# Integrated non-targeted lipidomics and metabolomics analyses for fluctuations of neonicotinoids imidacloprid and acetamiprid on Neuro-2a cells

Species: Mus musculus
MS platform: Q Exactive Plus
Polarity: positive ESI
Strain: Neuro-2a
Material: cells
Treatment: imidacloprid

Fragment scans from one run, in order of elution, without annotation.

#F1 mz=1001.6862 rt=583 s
80.9488[10%];81.0707[6%];91.0580[9%];96.9222[7%];98.1054[63%];121.1026[6%];149.0195[6%];165.1278[8%];175.1485[6%];225.0176[6%];
256.2643[13%];291.2319[100%];292.2354[35%];305.2481[29%];306.2515[14%];318.0172[6%];329.2488[7%];347.2198[98%];347.2590[32%];348.2234[11%];
348.2628[10%];361.2724[11%];362.2767[7%];677.4764[14%];678.4745[33%];691.4902[41%];692.4940[71%];693.4743[76%];694.4742[22%];816.5967[7%]

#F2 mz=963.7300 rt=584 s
109.0652[5%];165.1277[16%];235.1696[11%];291.2322[100%];292.2356[13%];347.2585[8%]

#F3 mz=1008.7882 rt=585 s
165.1278[10%];235.1695[7%];291.2324[100%];292.2357[13%];347.2586[10%]

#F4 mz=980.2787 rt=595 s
91.0580[26%];165.1277[11%];167.0557[28%];225.0431[17%];235.1695[8%];239.0952[32%];285.0099[8%];291.2321[100%];292.2355[12%];299.0620[43%];
300.0624[6%];344.9769[7%];347.2582[11%];355.0706[11%];359.0287[32%];360.0287[6%];415.0376[5%]

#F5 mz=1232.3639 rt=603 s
91.0580[14%];96.9224[19%];98.1070[34%];98.9195[6%];107.9671[7%];112.8961[21%];114.8934[8%];123.9410[8%];139.9149[4%];149.0189[22%];
155.0705[100%];156.0740[4%];167.0558[23%];216.9233[4%];225.0430[15%];237.0793[83%];239.0958[29%];240.0959[7%];285.0089[5%];299.0610[31%];
300.0636[5%];355.0695[8%];359.0302[24%];360.0284[7%];685.4302[4%]

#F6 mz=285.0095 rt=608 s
80.9486[9%];149.0188[43%];266.9986[6%];268.9787[100%];269.9787[22%];270.9572[7%];285.0089[90%]

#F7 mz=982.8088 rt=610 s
69.0343[7%];91.0580[14%];155.0704[8%];165.1276[10%];167.0557[12%];184.0735[7%];225.0430[7%];235.1694[8%];239.0951[13%];291.2321[100%];
292.2355[22%];299.0620[16%];300.0626[6%];301.0595[5%];329.2477[4%];347.2584[13%];359.0286[12%];360.0287[6%];361.0272[5%]

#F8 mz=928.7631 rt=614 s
165.1277[10%];184.0737[16%];235.1696[7%];291.2322[100%];292.2356[13%];347.2585[12%]

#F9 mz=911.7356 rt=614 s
71.0864[4%];81.0707[4%];95.0862[5%];109.0653[4%];165.1277[15%];235.1696[11%];263.2008[4%];291.2322[100%];292.2357[13%];347.2586[10%]

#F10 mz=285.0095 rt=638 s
80.9485[11%];116.9668[5%];149.0188[67%];266.9985[6%];268.9786[100%];269.9786[22%];270.9568[7%];285.0089[91%]

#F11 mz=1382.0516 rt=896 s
149.0450[9%];167.0557[43%];221.0845[4%];223.0639[21%];225.0430[39%];226.0434[6%];227.0221[7%];239.0951[26%];240.0958[5%];268.9785[17%];
281.0508[6%];283.0293[4%];285.0099[69%];286.0102[14%];287.0097[6%];299.0619[100%];300.0625[22%];301.0596[10%];303.0203[28%];304.0206[5%];
341.0169[5%];342.9966[8%];344.9755[9%];355.0703[74%];356.0709[22%];357.0688[10%];359.0285[100%];360.0288[26%];361.0264[13%];373.0807[13%];
415.0372[4%];429.0892[4%]

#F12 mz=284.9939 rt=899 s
80.9486[10%];82.9456[4%];149.0188[100%];268.9788[18%]

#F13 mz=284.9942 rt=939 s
80.9486[10%];82.9456[5%];116.9666[5%];149.0188[100%];268.9782[6%]

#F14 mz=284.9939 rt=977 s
80.9486[10%];116.9667[5%];149.0189[100%];268.9786[4%]

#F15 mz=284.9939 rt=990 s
62.9826[4%];80.9486[11%];82.9456[5%];116.9666[5%];149.0188[100%];150.0224[4%]

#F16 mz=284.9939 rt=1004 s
80.9486[11%];82.9456[4%];116.9667[5%];149.0188[100%];150.0221[4%]

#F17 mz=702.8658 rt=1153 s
89.0605[4%];90.9773[18%];158.9644[34%];226.9519[100%]

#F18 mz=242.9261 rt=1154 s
90.9773[40%];106.9511[44%];107.9673[100%];177.9568[15%];200.9729[4%]

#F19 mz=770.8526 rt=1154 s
90.9773[16%];158.9645[28%];226.9519[100%]

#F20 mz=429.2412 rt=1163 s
90.9774[83%];116.0711[17%];158.0816[7%];158.9645[100%];226.9519[28%];370.2956[8%]

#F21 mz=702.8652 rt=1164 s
90.9773[16%];158.9645[33%];226.9519[100%]

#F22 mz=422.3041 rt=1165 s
80.9486[63%];82.9456[28%];89.0606[11%];90.9773[100%];98.1072[10%];133.0861[7%];148.9352[6%];149.0189[34%];158.9645[71%];216.9232[22%];
218.9204[11%];226.9526[15%]

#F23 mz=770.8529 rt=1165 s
90.9773[16%];158.9645[26%];226.9519[100%]

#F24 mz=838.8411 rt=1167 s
90.9772[12%];158.9644[15%];226.9519[100%];362.9275[7%]

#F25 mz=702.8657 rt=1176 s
89.0605[9%];90.9772[21%];96.9224[4%];158.9644[32%];184.0737[11%];226.9518[100%];288.9225[4%];294.8770[7%];362.8638[9%]

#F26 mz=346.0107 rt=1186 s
69.0345[5%];70.0659[7%];80.9486[11%];90.9774[20%];112.1000[46%];149.0188[14%];164.9208[100%];186.0455[5%];217.0269[6%];229.9992[6%];
278.9013[5%];302.0204[7%]

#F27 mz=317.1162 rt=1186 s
80.9487[10%];89.0605[5%];90.9773[89%];98.1089[10%];120.0035[21%];132.9874[4%];133.9831[11%];134.0193[43%];135.0033[36%];164.9202[63%];
180.8940[60%];202.9778[17%];220.9883[39%];221.9209[11%];221.9897[5%];222.9211[6%];238.8986[19%];250.9160[30%];256.2634[9%];266.8926[100%]

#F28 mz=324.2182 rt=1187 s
80.9486[100%];82.9459[6%];90.9774[26%];98.1084[4%];107.9677[6%];109.1019[5%];135.0806[6%];149.0242[11%];164.9201[32%];180.8945[26%];
180.9057[19%];186.9125[42%];188.9631[5%];204.9226[44%];206.9728[16%];239.0092[6%];254.9005[12%];264.9891[13%];270.9056[4%];270.9579[6%];
294.9342[7%];296.8950[4%];314.9190[6%]

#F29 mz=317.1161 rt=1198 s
72.0817[5%];80.9485[27%];87.0445[5%];89.0603[5%];90.9773[83%];98.1046[6%];102.0919[6%];106.0868[5%];120.0037[7%];133.9832[5%];
134.0190[31%];135.0030[30%];164.9202[36%];180.8946[19%];202.9772[26%];212.2383[5%];214.0044[6%];220.9890[61%];221.9212[7%];222.9221[6%];
238.8988[17%];248.8831[5%];250.9156[38%];256.2644[22%];266.8927[100%];270.9554[7%]

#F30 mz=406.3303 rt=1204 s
80.9486[11%];82.9456[5%];89.0606[6%];90.9773[100%];107.9672[5%];164.9204[14%];176.9626[8%];268.9610[5%];360.3243[45%];361.3279[10%]

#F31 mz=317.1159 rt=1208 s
68.0566[38%];68.0607[17%];72.0816[4%];80.9486[26%];82.9457[14%];84.9603[4%];89.0604[6%];90.9774[100%];98.1042[14%];98.1099[6%];
102.0917[4%];120.0037[7%];133.9825[5%];134.0195[16%];135.0031[22%];164.9210[17%];180.8947[8%];190.9890[14%];202.9781[19%];212.2372[7%];
214.0048[7%];220.9888[44%];221.9919[4%];222.9231[4%];238.8980[7%];248.8824[4%];250.9155[37%];250.9388[4%];251.9526[7%];252.9338[5%];
256.2293[5%];256.2644[17%];266.8929[59%];269.9626[4%];270.9560[21%];271.9565[4%]

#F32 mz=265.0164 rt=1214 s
80.9486[11%];82.9456[12%];118.0869[4%];135.0031[5%];156.9979[5%];199.0455[6%];205.0858[6%];207.0657[6%];218.9839[100%];219.9850[23%];
232.9993[5%];241.0923[8%];242.0002[11%];243.0015[4%];256.0044[4%]

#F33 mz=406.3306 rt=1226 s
80.9487[14%];82.9456[7%];89.0604[6%];90.9773[100%];107.9675[6%];164.9210[10%];176.9627[10%];268.9600[5%];360.3243[28%]

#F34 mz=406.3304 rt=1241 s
80.9487[17%];89.0604[12%];90.9774[100%];98.1055[5%];107.9674[4%];164.9211[14%];176.9627[8%];220.9350[5%];268.9621[5%];360.3239[41%];
361.3293[4%]

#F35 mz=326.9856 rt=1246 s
80.9486[24%];82.9456[25%];89.0604[53%];90.9774[5%];98.9847[100%];116.9954[7%];133.0861[22%];174.9927[10%];233.0363[6%]
